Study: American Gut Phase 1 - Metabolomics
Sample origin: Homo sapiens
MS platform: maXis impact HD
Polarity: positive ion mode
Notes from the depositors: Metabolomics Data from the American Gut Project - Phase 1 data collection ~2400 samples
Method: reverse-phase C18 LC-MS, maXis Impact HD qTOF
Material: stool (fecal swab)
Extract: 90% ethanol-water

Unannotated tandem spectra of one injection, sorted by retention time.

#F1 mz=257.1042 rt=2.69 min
strong (>30%): 257.105 147.039 182.060
medium (5-30%): 138.032 160.046 204.070 235.089 205.024 116.962 249.041 177.995 207.021 176.982 218.111 160.969 161.065 178.996 133.084 222.018 203.018
weak (<5%): 118.964 204.007 147.125 156.046 166.053 191.064 149.018 186.989

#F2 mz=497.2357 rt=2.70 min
strong (>30%): 497.236 495.241

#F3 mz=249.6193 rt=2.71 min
strong (>30%): 227.104 205.092 207.053 161.066 233.069
medium (5-30%): 189.044 183.079 145.018 163.028 174.071 139.052 196.085 225.062 208.056 89.058
weak (<5%): 126.042 218.099 148.060 181.040

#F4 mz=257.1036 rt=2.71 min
strong (>30%): 257.103 147.039 138.032
medium (5-30%): 182.058 179.002 249.042 205.017 235.091 160.047 203.001 89.059 133.083 204.069 226.085 248.033 161.066 177.992 203.023
weak (<5%): 83.088 218.029 137.033 139.051 183.059 183.023 220.086 184.084 201.017 251.789

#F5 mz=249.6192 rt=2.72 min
strong (>30%): 227.104 205.091 207.055 233.069 161.066
medium (5-30%): 189.044 163.027 145.020 183.079 181.038 174.076 196.083 139.054 210.050 225.063 126.043 163.063 89.061 182.216 218.099
weak (<5%): 137.047 164.035 222.019 234.072 161.015 227.148 229.098 231.057

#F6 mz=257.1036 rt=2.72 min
strong (>30%): 257.106 227.107 204.072 161.065 147.037
medium (5-30%): 207.054 146.039 183.078 235.090 163.031 203.075 174.073 205.016 205.084 152.062 203.020 160.046 182.058 138.011 168.053 108.981 178.999 240.152 125.022 249.039 135.026 159.048 160.989

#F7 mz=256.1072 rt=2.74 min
strong (>30%): 256.108 161.064
medium (5-30%): 183.075 159.050 205.092 139.052 182.057 174.071 228.105 207.051 88.080 148.061 227.104 164.942 243.054 176.988 203.832 168.054 134.997 146.041 201.159 244.083 152.060 177.007 205.043 236.937 219.128
weak (<5%): 155.048

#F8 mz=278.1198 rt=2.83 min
strong (>30%): 278.122
medium (5-30%): 161.063 147.038 227.103 249.113 205.093 183.078 206.086 203.079 233.069 138.033 152.060 236.097 86.095 207.045 196.087 163.035 87.048 148.064 226.090 182.067 204.069 234.096 189.041 139.056 177.066 209.112 97.101

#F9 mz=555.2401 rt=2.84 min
strong (>30%): 553.247 555.239
medium (5-30%): 377.890 496.247 495.246 189.046 342.694
weak (<5%): 437.234 370.977 277.098 154.122 551.888 265.096 289.713 233.072 395.076 520.251 544.599 275.042 461.299 319.370

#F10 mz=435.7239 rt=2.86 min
strong (>30%): 133.086 427.722 89.062 416.722 427.211 179.044 351.133 417.185 191.032 261.124 207.060 228.054 265.087 394.192 143.061 399.187 177.105 189.058 216.985 275.345 363.161 408.206 427.169 199.179 219.114 230.109 272.098 308.140

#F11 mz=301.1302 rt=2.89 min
strong (>30%): 301.131 160.045 147.038 204.072 138.032 293.068 182.060 257.107 205.017 183.063
medium (5-30%): 179.001 116.963 249.034 89.059 235.089 148.038 160.989 203.073 125.024 145.019 161.118 222.013 283.177 204.010 250.039 137.024 267.177 177.114

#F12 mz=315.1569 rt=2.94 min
strong (>30%): 315.157
medium (5-30%): 293.145 207.054 251.080 233.068
weak (<5%): 271.131 189.046 277.095 89.061 183.076 145.020 218.096 174.072 163.029 181.036 234.073 262.125 166.091 225.066 161.064 303.113 240.116 140.054 139.053 252.084 196.084 205.094 126.049

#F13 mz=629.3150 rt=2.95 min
strong (>30%): 629.315
medium (5-30%): 627.317
weak (<5%): 315.157 525.293 198.117 389.058 244.047

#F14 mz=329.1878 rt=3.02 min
strong (>30%): 89.060 133.085 166.089 144.078
medium (5-30%): 177.113 188.103 210.115 221.140 107.071
weak (<5%): 329.184 154.033 265.165 153.086 131.074 217.101 327.138 254.142 284.188 327.202 87.039

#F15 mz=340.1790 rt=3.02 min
strong (>30%): 340.179
weak (<5%): 338.174 89.061 338.674 133.085 337.670 177.113 316.661 337.168 329.689

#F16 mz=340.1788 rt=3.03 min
strong (>30%): 340.179
medium (5-30%): 338.176
weak (<5%): 89.061 133.088 337.677 166.091 338.676 277.097 316.164 145.018 232.127 329.696 144.075 189.047 207.056 134.094

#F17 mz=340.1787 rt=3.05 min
strong (>30%): 340.179
weak (<5%): 338.175 338.677 89.060 329.689 163.030 337.673 133.085 151.096 317.169 166.089 239.178 233.056 249.115

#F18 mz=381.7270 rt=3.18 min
strong (>30%): 89.061 133.087 188.104 373.215 166.092 177.112 210.115
medium (5-30%): 144.077 232.129 359.181 221.142 277.095 233.069 254.145 373.717 251.079 103.040 151.067 134.089 218.099 370.733 359.663 276.156 269.798 283.178 235.117 91.066 111.040

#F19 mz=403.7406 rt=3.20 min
strong (>30%): 89.061 133.086 395.227 188.104 166.092 177.111
medium (5-30%): 232.132 210.116 395.732 144.078 221.139 277.100 384.237 381.200 251.081 90.063 207.054 254.144 233.067 276.156 107.073 298.170 175.096 373.219 155.100 87.043 351.200 309.190

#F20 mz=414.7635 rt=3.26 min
strong (>30%): 89.060 133.085 177.112
medium (5-30%): 221.139 155.101 199.127 166.091 188.104 406.247 243.152 144.078 102.068 413.210 210.117 134.089 124.081 146.095 80.055 131.072 178.118 406.745 283.177 87.043 353.218
weak (<5%): 265.167 117.090 111.073 91.075

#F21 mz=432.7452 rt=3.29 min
strong (>30%): 133.087 89.060 144.078 424.228 413.765
medium (5-30%): 177.115 203.076 239.126 188.102 103.038 191.092 199.135 163.094 179.002 414.059 251.081 207.120 195.093 121.055 253.127 425.215 210.114 245.148 299.930 430.754

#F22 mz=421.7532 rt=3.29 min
strong (>30%): 89.061 133.087 177.113
medium (5-30%): 166.090 103.040 406.253 173.081 210.121 195.094 163.094 124.079 155.098 147.066 338.208 221.140 199.126 188.101 168.104 230.148 194.101 206.117 243.160 295.185 184.096 208.139 257.155 318.202 267.025

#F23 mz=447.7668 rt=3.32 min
strong (>30%): 89.060 133.087 439.254 177.112 188.105
medium (5-30%): 254.144 210.116 221.140 232.130 166.091 144.079 436.775 439.757 298.169 87.043 90.062 265.163 373.222 425.215 375.201 233.068 107.072 261.134 276.160 428.262 199.131 239.149 163.028

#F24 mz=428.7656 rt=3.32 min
strong (>30%): 89.060 133.086 177.113 155.100
medium (5-30%): 124.080 80.055 102.068 199.126 87.043 134.088 221.138 131.071 90.062 111.074 146.094 168.109 117.093 107.072 265.166 426.196
weak (<5%): 243.152 186.117 283.175 361.266 309.199 419.782 103.037 266.172

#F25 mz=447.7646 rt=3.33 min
strong (>30%): 89.061 133.086 177.111 210.120 144.078 166.091
medium (5-30%): 221.139 439.253 188.103 195.096 232.131 439.759 265.179 103.042 196.093 436.791 175.098 417.239 445.206 151.071 147.064 217.102 252.087 134.091 437.270 254.147 243.156 305.162

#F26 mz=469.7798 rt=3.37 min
strong (>30%): 133.087 89.060 188.103 461.261 177.114
medium (5-30%): 210.118 166.088 232.132 461.784 254.144 276.159 450.279 87.043 309.191 239.125 103.038 458.790 283.170 178.118 298.172 462.815 468.195 245.077 144.078

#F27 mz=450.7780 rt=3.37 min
strong (>30%): 89.060 133.086 177.113 155.100
medium (5-30%): 431.316 124.084 221.138 199.125 146.095 134.087 80.053 102.068 87.045 303.193 432.324 265.168 127.110
weak (<5%): 315.232 131.070 283.182 285.187 355.153 449.227 123.123 222.149 404.162 151.114 272.160

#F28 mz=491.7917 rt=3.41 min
strong (>30%): 89.059 133.086 483.280 177.113
medium (5-30%): 144.078 188.103 243.152 199.127 166.091 276.163 483.778 254.142 221.140 134.088 484.280 210.116 480.802 124.080 481.295 195.097 481.263 472.286 146.095 283.141 425.185 353.218 489.327 217.105

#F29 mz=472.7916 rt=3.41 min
strong (>30%): 89.061 133.087 177.116 199.126
medium (5-30%): 155.101 102.070 221.138 131.069 80.055 124.084 243.153 146.093 168.105 175.100 441.244 90.065 239.145 87.045 163.097 472.790 283.183 229.156
weak (<5%): 138.149 459.296 124.040 126.093 111.072 208.118

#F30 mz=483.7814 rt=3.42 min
strong (>30%): 89.060 133.087 177.112 210.118
medium (5-30%): 481.265 188.105 155.100 221.137 166.089 232.133 80.056 199.123 393.204 131.071 144.076 472.311 353.215 103.042 165.072 265.162 407.062 287.169 301.108 428.284 295.179 305.155 107.068 243.149
